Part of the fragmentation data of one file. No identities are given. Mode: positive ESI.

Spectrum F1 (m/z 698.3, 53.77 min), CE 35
<pre>
689.0,0.88
685.0,1.00
684.3,0.64
683.2,0.45
682.4,0.69
680.3,0.73
679.4,0.98
654.6,0.56
630.6,0.53
625.1,0.53
</pre>

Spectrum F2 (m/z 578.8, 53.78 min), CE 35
<pre>
569.5,0.78
566.8,0.32
565.9,0.26
563.2,0.44
561.4,0.61
560.3,0.60
535.8,0.27
488.1,0.35
473.6,0.27
437.7,1.00
</pre>

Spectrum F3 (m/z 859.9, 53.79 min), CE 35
<pre>
850.4,1.00
842.7,0.32
842.0,0.31
841.4,0.30
795.7,0.29
706.5,0.46
705.4,0.76
618.5,0.20
539.0,0.26
503.5,0.34
</pre>

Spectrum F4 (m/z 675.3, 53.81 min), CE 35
<pre>
665.8,0.22
661.9,1.00
661.3,0.21
657.6,0.96
656.8,0.20
633.6,0.64
611.0,0.24
460.4,0.17
345.3,0.20
274.2,0.41
</pre>

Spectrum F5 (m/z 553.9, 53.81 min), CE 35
<pre>
545.0,1.00
544.2,0.71
540.9,0.35
539.0,0.39
537.3,0.22
536.3,0.30
535.5,0.51
509.3,0.22
495.5,0.24
413.3,0.29
</pre>

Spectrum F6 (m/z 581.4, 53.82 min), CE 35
<pre>
572.5,0.12
571.5,0.16
569.5,0.13
568.9,0.23
567.1,0.13
566.2,0.41
509.1,0.29
501.1,1.00
456.7,0.17
329.4,0.12
</pre>

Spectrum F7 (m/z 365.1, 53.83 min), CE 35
<pre>
364.7,0.74
362.1,0.40
355.3,0.44
347.1,0.49
339.8,0.32
321.8,0.39
320.8,1.00
319.9,0.35
294.8,0.28
293.0,0.32
</pre>

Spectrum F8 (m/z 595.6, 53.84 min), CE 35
<pre>
589.1,0.31
587.5,0.27
586.4,0.59
585.5,0.30
582.8,0.47
580.6,0.52
579.3,0.27
577.3,1.00
551.7,0.45
523.7,0.33
</pre>

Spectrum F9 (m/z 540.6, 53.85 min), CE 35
<pre>
529.6,0.70
526.0,0.52
480.1,0.42
474.1,0.96
468.0,0.30
460.4,0.54
456.5,0.96
450.5,0.95
345.1,0.35
274.2,1.00
</pre>

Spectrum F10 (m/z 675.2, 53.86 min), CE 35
<pre>
665.9,0.23
661.8,1.00
657.5,0.91
633.5,0.58
610.6,0.11
529.1,0.15
460.4,0.16
353.1,0.18
345.2,0.13
274.2,0.28
</pre>

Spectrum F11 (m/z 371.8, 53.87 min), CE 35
<pre>
372.0,0.69
369.2,0.64
368.2,0.52
366.0,0.59
360.1,0.63
354.2,0.69
353.1,1.00
347.9,0.55
345.4,0.60
329.1,0.45
</pre>

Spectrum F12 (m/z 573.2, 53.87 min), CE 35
<pre>
564.0,0.80
562.5,0.72
561.4,0.54
560.6,1.00
557.4,0.43
556.5,0.63
555.3,0.63
554.6,0.47
531.4,0.43
511.0,0.43
</pre>

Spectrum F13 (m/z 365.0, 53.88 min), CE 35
<pre>
365.0,0.78
361.8,0.40
358.8,0.29
355.7,0.31
338.5,0.31
337.2,0.26
321.9,0.51
320.8,1.00
319.9,0.38
294.7,0.28
</pre>

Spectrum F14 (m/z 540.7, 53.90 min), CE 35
<pre>
529.9,0.35
529.2,0.44
526.0,0.53
479.9,0.57
474.1,0.58
468.0,0.33
460.4,0.45
456.5,0.80
450.5,0.84
274.2,1.00
</pre>

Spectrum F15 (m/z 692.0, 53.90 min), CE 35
<pre>
683.2,0.74
682.2,0.34
680.1,0.44
679.4,0.43
678.2,0.62
677.3,1.00
676.3,0.50
675.3,0.49
674.3,0.70
673.1,0.37
</pre>

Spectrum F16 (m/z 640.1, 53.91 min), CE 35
<pre>
631.5,0.93
630.6,1.00
628.0,0.69
623.5,0.56
622.3,0.90
621.1,0.77
619.8,0.74
596.8,0.61
595.6,0.61
567.5,0.67
</pre>

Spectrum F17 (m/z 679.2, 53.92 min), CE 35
<pre>
669.6,1.00
667.8,0.31
661.5,0.90
660.4,0.76
636.9,0.30
634.8,0.37
619.6,0.48
614.8,0.33
612.9,0.40
606.1,0.34
</pre>

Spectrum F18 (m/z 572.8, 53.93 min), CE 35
<pre>
564.1,0.24
563.2,0.29
562.4,0.27
561.7,0.34
560.3,1.00
557.4,0.39
556.1,0.57
555.1,0.31
512.5,0.54
511.1,0.29
</pre>

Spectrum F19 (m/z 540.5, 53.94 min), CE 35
<pre>
529.8,0.32
529.1,0.38
526.0,0.42
480.1,0.29
473.9,0.78
460.4,0.48
456.6,0.77
450.5,0.60
432.8,0.30
274.2,1.00
</pre>

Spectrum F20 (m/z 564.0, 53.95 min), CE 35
<pre>
554.8,1.00
551.5,0.43
549.2,0.84
548.3,0.23
546.3,0.42
545.3,0.30
521.1,0.25
520.0,0.41
519.0,0.20
474.0,0.63
</pre>

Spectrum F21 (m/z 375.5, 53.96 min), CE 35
<pre>
375.7,0.32
372.2,0.33
369.6,0.41
366.1,0.43
363.7,0.33
356.9,0.67
334.1,0.34
331.9,1.00
330.9,0.73
246.8,0.48
</pre>

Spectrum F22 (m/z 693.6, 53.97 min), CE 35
<pre>
684.2,0.68
681.2,0.15
679.5,0.37
678.5,0.24
677.6,0.15
676.3,1.00
675.2,0.17
633.2,0.17
630.5,0.19
618.9,0.17
</pre>

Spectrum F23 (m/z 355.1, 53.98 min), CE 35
<pre>
354.8,0.49
349.9,0.23
345.9,0.27
344.7,0.66
337.0,0.28
328.1,0.24
326.9,0.31
310.7,0.57
284.9,1.00
267.1,0.28
</pre>

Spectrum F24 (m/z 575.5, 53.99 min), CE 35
<pre>
566.8,0.32
565.9,0.31
563.3,0.27
559.4,0.29
558.4,0.26
557.3,0.38
530.6,0.16
460.3,0.77
434.3,0.19
345.3,1.00
</pre>

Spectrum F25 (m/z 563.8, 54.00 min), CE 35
<pre>
555.0,1.00
554.2,1.00
551.9,0.36
551.2,0.41
549.0,0.93
546.2,0.88
545.2,0.96
519.9,0.61
490.0,0.34
474.1,0.74
</pre>

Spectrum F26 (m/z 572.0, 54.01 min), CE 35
<pre>
563.2,0.34
562.1,0.53
559.9,1.00
556.8,0.44
555.7,0.35
553.8,0.50
527.6,0.26
512.1,0.46
511.2,0.30
497.1,0.25
</pre>

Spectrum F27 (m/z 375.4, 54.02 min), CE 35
<pre>
369.5,0.33
365.8,0.31
357.1,0.62
349.7,0.29
348.9,0.41
333.9,0.31
331.9,0.63
331.1,1.00
264.6,0.35
246.9,0.35
</pre>

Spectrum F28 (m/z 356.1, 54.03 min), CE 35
<pre>
356.0,1.00
352.8,0.57
350.6,0.39
346.7,0.47
345.5,0.56
338.2,0.61
329.8,0.46
311.9,0.64
285.9,0.59
284.9,0.48
</pre>

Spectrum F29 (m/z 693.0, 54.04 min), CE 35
<pre>
684.1,0.34
683.3,0.24
681.1,0.21
679.6,0.21
677.8,0.16
675.5,1.00
674.7,0.49
649.8,0.15
648.6,0.17
619.2,0.15
</pre>

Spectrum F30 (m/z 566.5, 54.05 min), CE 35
<pre>
557.6,0.68
556.9,0.82
555.8,0.76
554.9,0.51
554.2,0.60
551.4,1.00
549.2,0.47
548.0,0.64
508.9,0.56
502.0,0.52
</pre>

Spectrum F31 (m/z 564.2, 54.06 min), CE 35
<pre>
555.6,0.08
554.8,0.31
552.0,0.15
550.8,0.10
549.0,1.00
548.1,0.10
546.2,0.25
521.9,0.08
519.7,0.09
474.1,0.30
</pre>

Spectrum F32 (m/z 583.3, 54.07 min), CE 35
<pre>
574.1,1.00
573.5,0.40
571.8,0.25
568.1,0.23
564.8,0.51
538.7,0.29
523.4,0.31
522.4,0.35
508.9,0.30
435.3,0.22
</pre>

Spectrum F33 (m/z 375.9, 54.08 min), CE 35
<pre>
375.6,0.64
367.0,0.31
365.9,0.32
358.0,0.50
357.1,0.46
332.8,0.28
331.9,1.00
330.8,0.47
264.6,0.42
246.8,0.41
</pre>

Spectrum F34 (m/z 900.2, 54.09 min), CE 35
<pre>
887.9,1.00
882.0,0.04
685.0,0.05
684.0,0.21
675.6,0.12
674.7,0.16
662.1,0.08
652.8,0.05
648.4,0.07
633.5,0.06
</pre>

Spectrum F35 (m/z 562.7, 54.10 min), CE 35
<pre>
553.9,0.82
553.3,1.00
551.5,0.26
550.0,0.45
547.2,0.82
545.2,0.89
544.2,0.54
518.5,0.46
500.5,0.29
471.8,0.32
</pre>

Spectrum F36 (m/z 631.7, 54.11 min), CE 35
<pre>
614.4,0.29
613.6,0.23
612.8,0.27
575.5,1.00
555.2,0.52
537.1,0.26
460.4,0.41
440.3,0.28
353.1,0.55
345.2,0.36
</pre>

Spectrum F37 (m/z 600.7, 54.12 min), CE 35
<pre>
600.9,0.29
591.4,0.75
588.4,1.00
587.0,0.34
583.2,0.59
582.2,0.52
559.0,0.30
556.5,0.41
539.9,0.28
537.2,0.34
</pre>

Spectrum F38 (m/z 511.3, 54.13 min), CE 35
<pre>
502.1,1.00
501.3,0.19
495.7,0.13
493.2,0.33
484.1,0.17
468.8,0.14
466.9,0.16
453.1,0.24
438.8,0.17
436.8,0.15
</pre>

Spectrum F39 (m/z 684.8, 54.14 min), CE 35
<pre>
675.9,0.36
675.1,1.00
668.3,0.14
667.1,0.46
666.1,0.36
665.0,0.16
640.2,0.13
620.7,0.18
612.7,0.14
611.5,0.15
</pre>

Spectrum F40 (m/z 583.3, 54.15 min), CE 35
<pre>
574.6,0.28
573.8,1.00
564.7,0.37
538.7,0.15
523.4,0.15
522.4,0.45
508.9,0.15
442.3,0.21
435.3,0.24
424.4,0.31
</pre>

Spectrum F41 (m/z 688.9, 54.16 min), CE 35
<pre>
679.6,0.21
677.2,0.26
675.9,0.64
675.2,1.00
674.1,0.25
671.3,0.22
668.6,0.23
645.8,0.17
644.4,0.17
460.5,0.43
</pre>

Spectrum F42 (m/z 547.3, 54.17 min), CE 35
<pre>
538.0,0.55
534.9,1.00
532.2,0.79
528.9,0.64
503.0,0.41
482.5,0.79
481.7,0.68
426.6,0.79
425.7,0.76
391.3,0.32
</pre>

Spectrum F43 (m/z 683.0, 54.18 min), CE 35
<pre>
674.5,0.94
673.3,1.00
670.4,0.58
669.4,0.47
666.9,0.46
665.4,0.66
664.5,0.73
639.2,0.42
609.5,0.58
608.5,0.45
</pre>

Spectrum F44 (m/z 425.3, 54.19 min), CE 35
<pre>
418.0,0.22
416.6,0.39
415.6,0.41
410.2,0.26
407.2,0.46
399.8,0.71
381.8,0.94
381.0,0.42
352.5,0.34
334.9,1.00
</pre>

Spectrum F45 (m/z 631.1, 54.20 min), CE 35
<pre>
622.8,0.47
622.0,0.66
621.3,0.91
619.4,0.50
618.6,0.52
615.0,0.99
613.5,0.62
612.5,1.00
587.2,0.87
586.3,0.55
</pre>

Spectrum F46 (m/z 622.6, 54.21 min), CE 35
<pre>
613.4,0.91
608.0,0.41
606.5,0.50
605.5,0.43
604.2,0.61
578.7,0.24
565.3,0.25
563.4,0.23
559.2,0.29
508.6,1.00
</pre>

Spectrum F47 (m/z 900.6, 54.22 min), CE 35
<pre>
888.1,1.00
684.6,0.13
683.8,0.17
676.1,0.10
675.4,0.09
674.8,0.12
662.1,0.11
653.1,0.06
648.6,0.10
633.5,0.07
</pre>

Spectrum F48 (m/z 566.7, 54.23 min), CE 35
<pre>
557.3,1.00
556.3,0.46
555.4,0.47
553.9,0.38
551.4,0.39
548.3,0.45
547.1,0.35
521.9,0.35
509.6,0.54
506.1,0.37
</pre>

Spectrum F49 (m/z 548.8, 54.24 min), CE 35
<pre>
540.0,0.35
539.3,0.31
537.3,0.35
536.4,0.62
533.5,0.34
531.4,1.00
530.3,0.53
522.4,0.35
504.4,0.38
491.6,0.49
</pre>

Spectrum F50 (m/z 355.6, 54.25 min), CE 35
<pre>
352.8,0.43
350.5,0.56
345.7,0.42
344.7,0.62
343.6,0.38
328.7,0.47
326.9,0.60
312.0,0.48
311.0,0.68
284.9,1.00
</pre>

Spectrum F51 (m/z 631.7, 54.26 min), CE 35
<pre>
631.7,0.20
622.3,0.49
619.1,0.51
617.9,0.21
613.1,0.54
575.5,1.00
555.2,0.33
460.4,0.26
353.2,0.49
345.3,0.37
</pre>

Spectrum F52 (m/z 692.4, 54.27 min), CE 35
<pre>
683.6,0.25
682.8,0.14
680.9,0.10
679.6,0.17
677.8,0.11
677.2,0.08
676.1,0.11
675.3,1.00
673.7,0.10
629.9,0.09
</pre>

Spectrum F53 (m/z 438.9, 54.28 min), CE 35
<pre>
439.0,0.40
432.3,0.33
430.0,0.69
429.1,0.47
421.4,0.37
420.7,0.41
412.8,0.35
395.9,1.00
394.8,0.76
366.8,0.77
</pre>

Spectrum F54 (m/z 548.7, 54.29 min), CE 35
<pre>
539.6,0.31
538.7,0.22
536.5,0.72
533.6,0.25
531.3,1.00
530.2,0.43
491.9,0.23
488.4,0.23
484.2,0.22
469.1,0.22
</pre>

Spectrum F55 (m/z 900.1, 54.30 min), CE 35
<pre>
887.9,1.00
882.1,0.06
685.1,0.07
684.1,0.19
675.8,0.12
674.8,0.15
661.9,0.07
653.1,0.06
649.0,0.05
633.5,0.07
</pre>

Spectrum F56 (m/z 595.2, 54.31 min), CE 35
<pre>
595.2,0.46
586.8,1.00
585.5,0.59
582.9,0.43
579.9,0.49
577.8,0.39
576.9,0.48
551.6,0.32
522.7,0.26
520.6,0.27
</pre>

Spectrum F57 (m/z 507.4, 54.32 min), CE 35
<pre>
499.1,0.43
498.3,0.78
497.7,0.59
495.1,0.61
492.1,0.35
490.2,0.41
489.2,0.74
463.8,0.63
462.9,0.41
448.8,1.00
</pre>

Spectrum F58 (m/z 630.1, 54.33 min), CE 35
<pre>
621.8,0.55
620.6,1.00
618.3,0.39
617.4,0.61
615.4,0.55
614.5,0.67
612.2,0.97
611.2,0.53
566.1,0.43
565.2,0.54
</pre>

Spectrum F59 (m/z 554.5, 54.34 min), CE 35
<pre>
544.9,0.19
542.5,0.82
484.9,0.31
484.2,0.60
476.4,0.15
475.5,0.64
420.5,1.00
411.6,0.37
406.3,0.24
402.4,0.20
</pre>

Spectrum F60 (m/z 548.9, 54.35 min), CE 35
<pre>
539.4,0.36
536.9,0.48
531.2,1.00
530.4,0.32
507.4,0.31
491.5,0.21
484.3,0.35
475.6,0.18
420.4,0.42
403.3,0.18
</pre>
